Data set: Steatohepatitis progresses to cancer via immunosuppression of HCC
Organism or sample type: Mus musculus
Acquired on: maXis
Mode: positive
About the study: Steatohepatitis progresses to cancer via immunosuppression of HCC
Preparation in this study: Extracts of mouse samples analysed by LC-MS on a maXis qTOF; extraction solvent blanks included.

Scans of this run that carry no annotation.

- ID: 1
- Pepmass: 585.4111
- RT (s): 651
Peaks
95.084 0.03 | 145.102 0.02 | 201.125 0.02 | 205.083 0.04 | 207.135 0.03
225.099 0.02 | 240.122 0.03 | 262.154 0.02 | 271.142 0.03 | 280.233 0.03
299.136 0.37 | 300.138 0.08 | 335.209 0.02 | 431.380 0.02 | 547.429 0.02
568.393 0.02 | 569.424 0.06 | 571.442 0.03 | 582.383 0.03 | 583.394 0.28
583.511 0.03 | 585.413 1.00

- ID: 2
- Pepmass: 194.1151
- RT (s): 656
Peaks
89.060 0.08 | 131.951 0.08 | 135.042 0.20 | 136.046 0.07 | 194.113 1.00

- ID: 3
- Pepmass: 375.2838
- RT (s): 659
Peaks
125.057 0.10 | 127.105 0.08 | 131.091 0.15 | 133.033 0.09 | 159.098 0.10
161.135 0.08 | 175.036 0.11 | 181.049 0.09 | 181.097 0.07 | 183.120 0.11
195.108 0.09 | 211.150 0.12 | 213.165 0.11 | 250.182 0.09 | 259.162 0.09
262.039 0.09 | 313.216 0.07 | 333.322 0.08 | 355.261 0.09 | 356.332 0.07
373.264 0.24 | 375.286 1.00

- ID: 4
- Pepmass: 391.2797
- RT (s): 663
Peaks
137.101 0.85 | 169.050 0.45 | 175.072 0.47 | 189.003 0.55 | 213.024 0.47
223.035 0.58 | 290.080 0.45 | 304.088 0.47 | 309.112 0.58 | 313.293 0.47
320.190 0.75 | 321.206 0.55 | 327.227 0.55 | 331.210 0.68 | 338.662 0.95
344.130 0.50 | 348.254 0.85 | 354.225 0.58 | 355.273 1.00 | 371.706 0.47
389.202 0.45 | 389.239 0.53

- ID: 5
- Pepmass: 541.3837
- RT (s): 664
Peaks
163.070 0.02 | 173.133 0.01 | 191.103 0.02 | 219.130 0.02 | 219.209 0.02
247.162 0.01 | 259.173 0.01 | 260.130 0.01 | 261.142 0.03 | 262.150 0.04
287.194 0.01 | 288.169 0.01 | 290.183 0.01 | 485.396 0.01 | 503.404 0.02
521.417 0.02 | 521.454 0.01 | 538.362 0.02 | 538.401 0.02 | 538.448 0.02
539.368 0.12 | 541.385 1.00

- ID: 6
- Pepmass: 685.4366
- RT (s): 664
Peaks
127.082 0.03 | 133.102 0.04 | 184.074 0.04 | 193.157 0.03 | 217.108 0.02
221.188 0.03 | 247.158 0.03 | 356.178 0.02 | 362.239 0.02 | 380.243 0.03
391.356 0.02 | 408.269 0.02 | 551.516 0.03 | 553.334 0.03 | 608.420 0.02
664.453 0.03 | 681.469 0.04 | 682.483 0.05 | 683.397 0.03 | 683.484 0.19
683.571 0.05 | 685.437 1.00

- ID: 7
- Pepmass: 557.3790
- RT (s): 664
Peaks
115.074 0.03 | 121.098 0.05 | 145.093 0.04 | 179.148 0.03 | 217.194 0.05
219.114 0.04 | 228.197 0.04 | 275.202 0.04 | 289.175 0.04 | 297.296 0.03
307.263 0.06 | 357.080 0.04 | 389.334 0.07 | 407.356 0.04 | 437.332 0.04
492.855 0.03 | 519.398 0.06 | 539.455 0.04 | 541.464 0.06 | 554.373 0.05
555.384 0.13 | 557.380 1.00

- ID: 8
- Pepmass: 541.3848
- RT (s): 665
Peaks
106.065 0.02 | 163.072 0.02 | 191.102 0.02 | 207.177 0.02 | 245.145 0.02
247.168 0.02 | 253.211 0.02 | 255.186 0.02 | 261.149 0.02 | 262.151 0.06
279.233 0.02 | 284.294 0.02 | 318.207 0.02 | 463.014 0.02 | 467.387 0.02
503.406 0.03 | 504.406 0.02 | 521.411 0.03 | 539.271 0.02 | 539.370 0.21
539.447 0.02 | 541.386 1.00

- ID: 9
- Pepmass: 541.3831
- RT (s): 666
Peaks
135.115 0.03 | 163.070 0.04 | 164.079 0.02 | 185.078 0.02 | 203.147 0.02
213.128 0.02 | 219.102 0.02 | 261.178 0.02 | 262.157 0.04 | 282.281 0.03
290.186 0.04 | 293.206 0.01 | 473.362 0.01 | 489.487 0.01 | 503.408 0.02
505.417 0.02 | 522.323 0.02 | 522.417 0.02 | 538.357 0.02 | 539.372 0.12
539.452 0.02 | 541.385 1.00

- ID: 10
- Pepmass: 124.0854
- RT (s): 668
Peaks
115.959 0.07 | 124.084 1.00

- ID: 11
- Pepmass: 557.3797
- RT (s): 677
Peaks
117.062 0.02 | 142.040 0.02 | 187.043 0.02 | 189.124 0.02 | 189.163 0.05
191.104 0.04 | 192.114 0.03 | 218.200 0.03 | 219.100 0.07 | 265.178 0.02
290.171 0.03 | 305.168 0.04 | 352.155 0.03 | 359.301 0.02 | 413.284 0.03
449.362 0.03 | 521.422 0.02 | 539.404 0.03 | 541.382 0.03 | 555.355 0.03
555.396 0.07 | 557.379 1.00

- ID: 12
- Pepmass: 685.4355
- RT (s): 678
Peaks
84.091 0.01 | 154.847 0.01 | 184.070 0.02 | 207.137 0.01 | 265.259 0.01
273.167 0.01 | 281.980 0.01 | 307.259 0.01 | 311.253 0.02 | 339.288 0.02
364.259 0.02 | 371.246 0.01 | 439.207 0.01 | 485.385 0.01 | 609.415 0.01
665.474 0.02 | 682.440 0.01 | 682.553 0.01 | 683.464 0.02 | 683.499 0.02
683.540 0.01 | 685.435 1.00

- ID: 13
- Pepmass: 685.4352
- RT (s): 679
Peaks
121.107 0.01 | 184.073 0.01 | 205.094 0.01 | 299.251 0.01 | 300.285 0.01
311.255 0.01 | 313.278 0.01 | 325.266 0.01 | 326.270 0.01 | 328.145 0.01
339.287 0.02 | 345.238 0.01 | 441.210 0.01 | 547.502 0.01 | 585.489 0.01
664.470 0.02 | 665.309 0.01 | 665.458 0.02 | 682.476 0.01 | 682.528 0.01
683.490 0.04 | 685.436 1.00

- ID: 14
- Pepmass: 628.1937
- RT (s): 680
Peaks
207.030 0.10 | 223.061 0.49 | 224.062 0.07 | 225.041 0.19 | 266.995 0.08
281.050 0.22 | 285.006 0.37 | 286.005 0.07 | 287.002 0.07 | 297.080 0.19
299.060 0.44 | 300.064 0.06 | 355.067 0.65 | 356.066 0.24 | 357.068 0.09
359.026 0.11 | 371.098 1.00 | 372.098 0.27 | 373.095 0.15 | 429.087 0.06
445.116 0.28 | 447.114 0.06

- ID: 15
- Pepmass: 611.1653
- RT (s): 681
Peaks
91.057 0.16 | 223.061 0.35 | 225.039 0.24 | 266.998 0.19 | 268.973 0.14
279.229 0.12 | 285.007 0.21 | 299.062 0.14 | 303.024 0.13 | 355.066 0.58
356.066 0.33 | 359.030 0.16 | 371.102 1.00 | 372.098 0.27 | 373.104 0.20
374.096 0.17 | 445.119 0.26 | 608.423 0.15 | 608.467 0.24 | 609.342 0.17
609.417 0.19 | 609.489 0.25

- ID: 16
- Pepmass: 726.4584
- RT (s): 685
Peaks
184.072 0.12 | 685.438 1.00 | 686.438 0.58 | 687.445 0.11

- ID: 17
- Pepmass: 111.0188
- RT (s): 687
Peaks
79.998 0.28 | 88.002 0.27 | 97.010 1.00 | 98.008 0.47 | 100.006 0.36
101.011 0.24 | 104.950 0.27 | 107.014 0.41 | 109.019 0.43

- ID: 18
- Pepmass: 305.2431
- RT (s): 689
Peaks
83.086 0.06 | 91.052 0.09 | 95.088 0.05 | 109.069 0.07 | 121.088 0.05
137.130 0.06 | 173.072 0.07 | 173.129 0.07 | 188.834 0.08 | 191.184 0.06
195.134 0.04 | 212.238 0.04 | 221.210 0.06 | 261.225 0.07 | 267.272 0.05
302.821 0.03 | 303.135 0.05 | 303.224 0.07 | 305.246 1.00

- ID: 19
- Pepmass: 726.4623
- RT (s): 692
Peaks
184.071 0.11 | 685.436 1.00 | 686.439 0.45 | 687.440 0.09

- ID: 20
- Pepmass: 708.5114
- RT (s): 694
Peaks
124.999 0.04 | 184.071 0.15 | 327.074 0.10 | 383.137 0.20 | 384.141 0.04
439.202 0.45 | 440.206 0.17 | 441.207 0.04 | 495.264 0.61 | 496.270 0.27
497.280 0.05 | 551.328 0.39 | 552.335 0.16 | 607.387 0.58 | 608.393 0.23
609.382 0.05 | 663.455 0.75 | 664.454 0.31 | 665.455 0.09 | 705.518 0.04
706.534 0.10 | 708.513 1.00

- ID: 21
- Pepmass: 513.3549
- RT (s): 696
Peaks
85.029 0.02 | 97.100 0.02 | 119.083 0.02 | 138.065 0.03 | 142.029 0.02
180.072 0.03 | 191.130 0.02 | 193.080 0.04 | 197.224 0.02 | 205.085 0.02
233.116 0.04 | 246.155 0.02 | 281.206 0.02 | 281.243 0.02 | 283.269 0.02
289.178 0.02 | 290.182 0.07 | 411.756 0.02 | 413.280 0.02 | 457.342 0.02
462.259 0.03 | 513.352 1.00

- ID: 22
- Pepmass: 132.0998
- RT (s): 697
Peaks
78.999 0.08 | 86.075 0.10 | 86.096 0.76 | 88.002 0.19 | 98.010 0.10
113.014 0.07 | 117.066 0.06 | 124.963 0.07 | 132.098 1.00

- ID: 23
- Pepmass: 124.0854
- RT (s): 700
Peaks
97.044 0.03 | 124.085 1.00

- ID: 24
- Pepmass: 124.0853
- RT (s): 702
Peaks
84.042 0.02 | 124.084 1.00

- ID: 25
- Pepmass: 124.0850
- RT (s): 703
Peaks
84.034 0.02 | 124.085 1.00

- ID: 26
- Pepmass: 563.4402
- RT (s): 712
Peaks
83.085 0.04 | 97.076 0.05 | 101.069 1.00 | 102.071 0.06 | 102.124 0.08
264.263 0.07 | 282.279 0.09 | 301.208 0.04 | 529.421 0.04 | 543.473 0.09
545.411 0.04 | 547.499 0.06 | 560.396 0.07 | 560.476 0.05 | 561.413 0.27
561.488 0.33 | 563.442 0.12

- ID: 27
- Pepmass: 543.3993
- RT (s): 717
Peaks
541.385 0.92 | 543.401 1.00

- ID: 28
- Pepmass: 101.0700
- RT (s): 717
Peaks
97.009 0.15 | 101.069 1.00

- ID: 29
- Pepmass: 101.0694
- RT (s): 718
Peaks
90.995 0.07 | 101.069 1.00

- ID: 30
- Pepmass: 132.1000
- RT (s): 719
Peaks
74.934 0.06 | 86.096 1.00 | 87.102 0.05 | 98.010 0.08 | 111.016 0.06
121.966 0.10 | 126.971 0.04 | 132.101 0.68

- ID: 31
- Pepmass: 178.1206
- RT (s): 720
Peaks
91.053 0.12 | 119.046 0.45 | 147.090 0.07 | 178.124 1.00

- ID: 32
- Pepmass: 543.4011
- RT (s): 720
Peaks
541.387 1.00 | 543.402 0.62

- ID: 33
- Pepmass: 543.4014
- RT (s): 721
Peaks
180.076 0.05 | 219.095 0.06 | 290.182 0.05 | 523.443 0.05 | 529.428 0.04
541.384 1.00 | 543.398 0.66

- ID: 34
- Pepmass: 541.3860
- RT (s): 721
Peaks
161.128 0.02 | 163.074 0.02 | 180.075 0.03 | 184.073 0.02 | 193.154 0.02
233.080 0.02 | 233.110 0.03 | 247.122 0.02 | 282.279 0.03 | 283.278 0.02
302.283 0.02 | 342.243 0.02 | 459.383 0.02 | 468.309 0.02 | 493.843 0.02
501.690 0.02 | 523.460 0.03 | 525.388 0.02 | 539.306 0.02 | 539.391 0.03
539.432 0.04 | 541.385 1.00

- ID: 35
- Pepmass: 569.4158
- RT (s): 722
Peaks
112.123 0.02 | 136.117 0.02 | 149.142 0.03 | 247.140 0.02 | 262.152 0.03
273.703 0.03 | 278.189 0.03 | 290.181 0.06 | 314.250 0.02 | 319.215 0.03
344.278 0.03 | 417.372 0.03 | 549.475 0.04 | 551.408 0.03 | 551.464 0.03
566.417 0.03 | 566.477 0.03 | 566.552 0.03 | 567.276 0.03 | 567.318 0.03
567.401 0.42 | 569.416 1.00

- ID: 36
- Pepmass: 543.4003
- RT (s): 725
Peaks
219.099 0.04 | 233.109 0.02 | 290.193 0.03 | 389.782 0.02 | 391.242 0.02
423.320 0.02 | 541.385 0.52 | 541.547 0.02 | 543.401 1.00

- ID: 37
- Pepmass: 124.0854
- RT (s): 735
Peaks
123.055 0.10 | 123.089 0.27 | 124.038 0.52 | 124.087 1.00

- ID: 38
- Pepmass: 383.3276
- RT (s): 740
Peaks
95.075 0.10 | 97.067 0.31 | 106.062 0.10 | 109.058 0.13 | 131.085 0.16
142.018 0.15 | 173.091 0.62 | 185.005 0.09 | 187.135 0.10 | 189.160 0.11
198.134 0.12 | 221.114 0.10 | 253.154 0.10 | 296.329 0.12 | 309.253 0.11
312.195 0.12 | 381.182 0.11 | 381.245 0.12 | 381.290 0.14 | 381.327 0.39
381.375 0.10 | 383.328 1.00

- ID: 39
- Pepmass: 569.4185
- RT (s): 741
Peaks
131.001 0.01 | 165.048 0.02 | 189.123 0.01 | 191.104 0.06 | 193.119 0.03
219.134 0.01 | 247.125 0.01 | 252.241 0.01 | 262.151 0.14 | 263.157 0.04
271.993 0.01 | 288.162 0.01 | 290.184 0.04 | 308.231 0.01 | 330.248 0.01
414.338 0.01 | 509.430 0.01 | 531.442 0.01 | 566.423 0.02 | 567.403 0.04
567.469 0.01 | 569.417 1.00

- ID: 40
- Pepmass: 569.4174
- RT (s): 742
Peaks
118.944 0.01 | 180.109 0.01 | 189.124 0.01 | 191.103 0.06 | 192.110 0.01
193.114 0.01 | 247.131 0.01 | 262.154 0.05 | 263.147 0.01 | 281.297 0.01
289.185 0.01 | 290.180 0.04 | 308.276 0.01 | 310.281 0.01 | 449.182 0.01
532.445 0.01 | 549.447 0.01 | 566.472 0.01 | 567.350 0.01 | 567.406 0.05
567.521 0.01 | 569.418 1.00

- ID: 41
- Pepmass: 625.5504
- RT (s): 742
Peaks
115.085 0.20 | 209.157 0.04 | 294.270 0.05 | 295.222 0.05 | 316.202 0.12
320.310 0.04 | 344.223 0.14 | 346.247 0.05 | 347.310 0.04 | 357.312 0.12
365.315 0.16 | 366.298 0.10 | 383.325 0.15 | 401.339 0.07 | 402.347 0.04
607.486 0.05 | 608.485 0.04 | 610.493 0.06 | 622.035 0.07 | 622.532 0.05
623.466 0.65 | 625.553 1.00

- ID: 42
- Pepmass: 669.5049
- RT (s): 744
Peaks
79.054 0.03 | 80.949 0.03 | 137.130 0.06 | 159.131 0.03 | 209.114 0.03
279.194 0.04 | 282.282 0.05 | 307.219 0.03 | 331.184 0.03 | 334.736 0.03
399.256 0.03 | 429.374 0.03 | 430.105 0.03 | 445.377 0.03 | 509.458 0.03
648.622 0.04 | 666.473 0.05 | 666.567 0.07 | 666.623 0.08 | 667.487 0.17
667.646 0.07 | 669.506 1.00

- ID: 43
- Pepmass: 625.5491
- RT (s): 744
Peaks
115.085 0.23 | 159.072 0.04 | 201.148 0.04 | 233.229 0.04 | 251.235 0.05
259.199 0.04 | 279.229 0.04 | 318.215 0.07 | 344.235 0.08 | 345.235 0.06
346.250 0.13 | 347.258 0.05 | 357.310 0.05 | 365.312 0.22 | 366.301 0.10
383.328 0.15 | 384.331 0.04 | 607.548 0.05 | 610.488 0.05 | 622.032 0.07
623.464 0.65 | 625.553 1.00

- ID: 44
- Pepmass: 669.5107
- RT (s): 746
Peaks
129.945 0.03 | 138.070 0.03 | 147.118 0.04 | 195.111 0.04 | 221.053 0.03
247.173 0.04 | 263.160 0.04 | 300.293 0.05 | 307.191 0.04 | 307.264 0.04
362.236 0.04 | 585.506 0.03 | 613.541 0.03 | 630.557 0.04 | 637.788 0.04
649.646 0.04 | 666.551 0.08 | 666.627 0.12 | 667.496 0.34 | 667.548 0.03
667.644 0.05 | 669.506 1.00

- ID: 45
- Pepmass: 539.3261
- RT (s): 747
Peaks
123.043 0.06 | 132.098 0.07 | 215.187 0.05 | 236.237 0.05 | 240.233 0.05
264.266 0.23 | 282.277 0.09 | 387.171 0.06 | 441.222 0.05 | 497.279 0.66
498.282 0.21 | 499.250 0.07 | 499.281 0.11 | 500.279 0.05 | 501.519 0.06
519.493 0.05 | 522.489 0.23 | 536.444 0.09 | 536.497 0.09 | 537.342 0.11
537.520 0.08 | 539.327 1.00

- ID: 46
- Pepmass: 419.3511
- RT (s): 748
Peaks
125.059 0.04 | 153.053 0.74 | 154.056 0.05 | 419.353 1.00

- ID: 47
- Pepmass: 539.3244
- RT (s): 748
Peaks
91.053 0.19 | 173.117 0.17 | 249.196 0.21 | 257.206 0.19 | 264.265 0.34
282.275 0.38 | 290.181 0.17 | 307.259 0.18 | 313.263 0.19 | 346.288 0.19
365.171 0.19 | 441.220 0.42 | 453.371 0.19 | 462.465 0.19 | 497.282 0.85
498.282 0.51 | 499.282 0.29 | 522.491 0.38 | 523.402 0.28 | 536.406 0.20
537.484 0.44 | 539.327 1.00

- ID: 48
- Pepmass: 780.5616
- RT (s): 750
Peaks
184.071 1.00 | 185.075 0.07 | 361.271 0.07 | 778.576 0.08

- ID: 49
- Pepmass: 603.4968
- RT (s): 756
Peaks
81.071 0.18 | 109.098 0.11 | 119.083 0.09 | 123.117 0.09 | 133.100 0.09
277.218 0.09 | 279.227 0.22 | 307.260 0.09 | 389.338 0.15 | 425.340 0.19
471.381 0.14 | 489.393 0.74 | 490.395 0.27 | 539.454 0.10 | 560.467 0.09
585.486 0.43 | 586.489 0.13 | 587.498 0.51 | 588.498 0.16 | 600.467 0.23
601.480 0.57 | 603.500 1.00

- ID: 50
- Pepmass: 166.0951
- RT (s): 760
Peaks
107.061 0.08 | 108.079 0.07 | 121.083 0.09 | 124.085 0.08 | 125.084 0.08
148.073 0.07 | 149.088 0.08 | 150.030 0.07 | 162.989 0.05 | 166.094 1.00

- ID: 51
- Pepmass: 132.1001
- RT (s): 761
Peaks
86.097 0.86 | 88.004 0.09 | 97.010 0.11 | 110.010 0.07 | 111.019 0.07
115.977 0.10 | 120.022 0.06 | 123.964 0.04 | 132.099 1.00

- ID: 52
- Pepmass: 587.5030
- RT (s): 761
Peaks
95.086 0.08 | 121.099 0.08 | 145.103 0.05 | 175.144 0.06 | 189.088 0.05
203.177 0.05 | 264.268 0.05 | 282.735 0.05 | 291.236 0.07 | 371.336 0.06
417.380 0.04 | 468.391 0.05 | 552.390 0.05 | 558.957 0.05 | 568.531 0.06
569.485 0.14 | 573.523 0.06 | 584.440 0.10 | 584.470 0.10 | 585.429 0.10
585.488 0.74 | 587.505 1.00

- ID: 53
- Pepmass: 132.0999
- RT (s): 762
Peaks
86.096 1.00 | 89.002 0.24 | 102.006 0.11 | 109.017 0.26 | 121.965 0.07
122.958 0.04 | 123.963 0.11 | 132.103 0.57

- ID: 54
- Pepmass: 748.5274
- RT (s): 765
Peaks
101.070 0.10 | 124.997 0.04 | 131.080 0.05 | 133.099 0.07 | 184.070 1.00
185.077 0.07 | 185.130 0.04 | 187.148 0.04 | 203.177 0.08 | 361.273 0.69
362.276 0.11 | 388.256 0.21 | 389.257 0.09 | 484.273 0.12 | 604.526 0.05
607.507 0.19 | 608.505 0.07 | 744.508 0.05 | 745.579 0.16 | 746.570 0.25
746.834 0.04 | 748.533 0.66

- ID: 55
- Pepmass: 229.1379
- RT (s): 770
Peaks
119.974 0.09 | 148.076 0.10 | 149.107 0.09 | 150.062 0.10 | 151.107 0.07
163.966 0.06 | 186.987 0.09 | 211.125 0.11 | 211.167 0.08 | 229.138 1.00

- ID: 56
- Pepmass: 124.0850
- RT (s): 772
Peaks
83.060 0.01 | 115.961 0.01 | 116.920 0.01 | 124.085 1.00

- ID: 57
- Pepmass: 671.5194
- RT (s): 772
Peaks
97.063 0.01 | 184.065 0.01 | 193.117 0.01 | 207.130 0.02 | 208.132 0.02
234.151 0.01 | 263.160 0.05 | 264.161 0.02 | 279.230 0.01 | 289.173 0.01
307.187 0.02 | 345.233 0.01 | 347.254 0.03 | 348.259 0.01 | 364.219 0.01
364.259 0.04 | 668.447 0.01 | 668.496 0.02 | 668.574 0.02 | 669.433 0.04
669.505 0.23 | 671.520 1.00

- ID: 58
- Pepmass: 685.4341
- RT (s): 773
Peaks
87.046 0.03 | 125.128 0.02 | 175.146 0.04 | 182.019 0.02 | 195.063 0.02
203.124 0.02 | 238.974 0.02 | 294.246 0.03 | 406.345 0.02 | 424.327 0.02
550.482 0.03 | 552.635 0.02 | 641.500 0.02 | 643.426 0.03 | 664.458 0.02
665.458 0.04 | 678.712 0.02 | 681.502 0.02 | 682.517 0.03 | 683.450 0.03
683.518 0.12 | 685.436 1.00

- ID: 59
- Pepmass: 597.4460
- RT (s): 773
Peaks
143.944 0.02 | 153.109 0.02 | 159.119 0.02 | 173.098 0.02 | 177.086 0.01
191.102 0.07 | 227.193 0.01 | 227.882 0.02 | 261.145 0.02 | 290.186 0.03
318.209 0.02 | 524.349 0.01 | 528.077 0.02 | 533.452 0.02 | 582.706 0.02
594.440 0.02 | 594.497 0.03 | 595.369 0.03 | 595.429 0.05 | 595.504 0.10
595.564 0.01 | 597.447 1.00

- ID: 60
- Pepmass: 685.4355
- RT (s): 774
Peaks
85.041 0.01 | 229.020 0.01 | 331.258 0.02 | 339.279 0.01 | 401.223 0.01
496.275 0.02 | 545.460 0.02 | 545.524 0.02 | 549.500 0.02 | 557.454 0.01
572.504 0.02 | 574.534 0.02 | 579.499 0.01 | 589.530 0.01 | 603.300 0.02
617.507 0.01 | 619.564 0.02 | 666.466 0.01 | 681.521 0.02 | 682.514 0.04
683.544 0.08 | 685.436 1.00

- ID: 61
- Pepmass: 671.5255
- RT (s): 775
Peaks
207.133 0.02 | 213.147 0.01 | 230.119 0.01 | 263.163 0.03 | 289.171 0.02
294.180 0.01 | 303.152 0.02 | 303.247 0.01 | 305.251 0.01 | 307.196 0.01
347.260 0.02 | 364.259 0.03 | 427.059 0.01 | 459.034 0.01 | 475.470 0.01
527.407 0.01 | 667.481 0.01 | 668.495 0.05 | 668.551 0.03 | 669.432 0.04
669.506 0.19 | 671.524 1.00

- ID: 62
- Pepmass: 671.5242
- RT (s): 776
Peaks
152.081 0.01 | 194.128 0.02 | 207.132 0.02 | 223.122 0.01 | 231.165 0.01
263.162 0.02 | 264.165 0.01 | 276.078 0.01 | 277.213 0.01 | 288.189 0.01
307.188 0.01 | 347.256 0.01 | 364.260 0.02 | 372.333 0.01 | 503.433 0.01
583.481 0.01 | 668.294 0.01 | 668.482 0.04 | 669.430 0.03 | 669.510 0.15
669.607 0.01 | 671.523 1.00

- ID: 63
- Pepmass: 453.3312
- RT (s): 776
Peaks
163.014 0.09 | 187.008 0.08 | 187.032 0.09 | 190.093 0.04 | 217.118 0.08
279.161 0.09 | 311.291 0.07 | 313.266 0.06 | 335.706 0.10 | 367.191 0.05
387.361 0.09 | 412.360 0.07 | 448.868 0.04 | 451.395 0.15 | 453.337 1.00
